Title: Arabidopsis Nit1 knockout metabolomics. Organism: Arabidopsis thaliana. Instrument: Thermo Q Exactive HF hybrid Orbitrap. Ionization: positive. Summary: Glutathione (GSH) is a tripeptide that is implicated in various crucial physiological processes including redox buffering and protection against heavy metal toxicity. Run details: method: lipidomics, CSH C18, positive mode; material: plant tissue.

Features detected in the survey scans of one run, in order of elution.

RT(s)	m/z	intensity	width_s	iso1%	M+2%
193	828.494	2.6e6	2	-	-
193	833.449	6.6e5	2	44	-
193	156.113	8.2e5	43	-	-
193	951.567	7.1e5	2	37	-
193	830.555	3.8e6	2	52	14
193	780.526	3.6e6	2	52	12
193	812.544	3.3e6	4	34	-
193	666.472	3.1e6	2	35	-
193	301.141	2.8e6	4	18	-
193	722.477	2.2e6	2	47	-
193	436.342	2.1e6	4	21	-
193	413.267	2.0e6	5	23	-
193	820.550	1.2e6	8	48	-
193	688.454	1.2e6	1	-	-
193	565.404	9.9e5	2	32	-
193	818.530	8.7e5	2	60	-
193	754.466	6.9e5	2	47	-
193	325.221	6.6e5	4	-	-
193	816.517	5.7e5	3	-	-
193	852.537	5.3e5	2	36	-
193	410.778	5.0e5	4	61	-
193	209.081	4.3e5	2	-	-
193	191.071	4.0e5	2	-	-
193	801.454	4.0e5	2	39	-
193	770.498	3.8e5	3	-	-
193	834.526	3.5e5	2	56	-
193	389.773	3.5e5	2	48	-
193	681.368	3.2e5	1	-	-
194	806.457	1.6e6	2	43	12
194	975.566	1.3e6	2	-	-
194	131.163	9.7e5	11	-	-
194	441.796	3.3e5	3	-	-
194	214.102	1.2e6	34	-	-
194	800.445	4.0e5	2	-	-
195	214.074	5.4e5	6	-	-
195	170.097	3.2e5	16	-	-
195	829.508	2.0e6	2	55	-
195	567.420	2.0e6	2	-	-
195	1077.244	1.3e6	2	155	-
195	527.337	1.0e6	3	32	-
